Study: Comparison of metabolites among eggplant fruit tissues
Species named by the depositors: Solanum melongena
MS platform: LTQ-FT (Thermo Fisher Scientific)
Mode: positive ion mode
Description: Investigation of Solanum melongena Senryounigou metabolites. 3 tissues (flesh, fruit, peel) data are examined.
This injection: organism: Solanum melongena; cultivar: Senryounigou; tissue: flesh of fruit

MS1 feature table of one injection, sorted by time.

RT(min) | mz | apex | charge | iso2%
6.23 | 162.558 | 3.3e3 | - | -
6.27 | 522.203 | 3.6e3 | - | -
6.27 | 543.132 | 3.0e3 | - | -
6.34 | 810.917 | 5.3e3 | - | -
6.41 | 381.080 | 2.9e4 | 1 | 6
6.41 | 1139.654 | 6.8e3 | 1 | -
6.41 | 381.085 | 4.6e3 | - | -
6.41 | 378.035 | 4.2e3 | - | -
6.45 | 702.266 | 2.1e4 | 1 | 9
6.45 | 360.150 | 2.0e4 | 1 | -
6.45 | 723.196 | 1.1e4 | 1 | -
6.45 | 1044.383 | 5.1e3 | - | -
6.45 | 360.142 | 3.6e3 | - | -
6.49 | 685.240 | 4.7e3 | - | -
6.49 | 380.032 | 3.8e3 | - | -
6.52 | 235.181 | 3.7e3 | - | -
6.52 | 489.193 | 3.5e3 | - | -
6.52 | 1065.312 | 3.3e3 | - | -
6.52 | 360.156 | 3.2e3 | - | -
6.52 | 702.233 | 3.1e3 | - | -
6.56 | 458.187 | 2.8e4 | - | -
6.56 | 264.071 | 3.5e3 | - | -
6.73 | 624.199 | 4.0e3 | - | -
6.82 | 235.181 | 3.5e3 | - | -
6.91 | 146.118 | 1.1e4 | - | -
6.91 | 621.189 | 9.7e3 | - | -
6.91 | 332.563 | 7.1e3 | - | -
6.91 | 1494.481 | 5.5e3 | - | -
6.91 | 665.121 | 4.9e3 | - | -
6.91 | 638.216 | 4.8e3 | - | -
7.25 | 230.991 | 3.3e3 | - | -
7.30 | 230.990 | 3.2e3 | - | -
7.39 | 380.032 | 4.6e3 | - | -
7.49 | 1118.726 | 7.2e3 | 1 | -
7.59 | 1139.655 | 8.5e3 | 1 | 31
7.59 | 235.181 | 5.4e3 | - | -
8.24 | 235.181 | 4.4e3 | - | -
9.06 | 235.181 | 4.3e3 | - | -
9.38 | 235.181 | 4.3e3 | 1 | -
10.15 | 235.182 | 4.4e3 | - | -
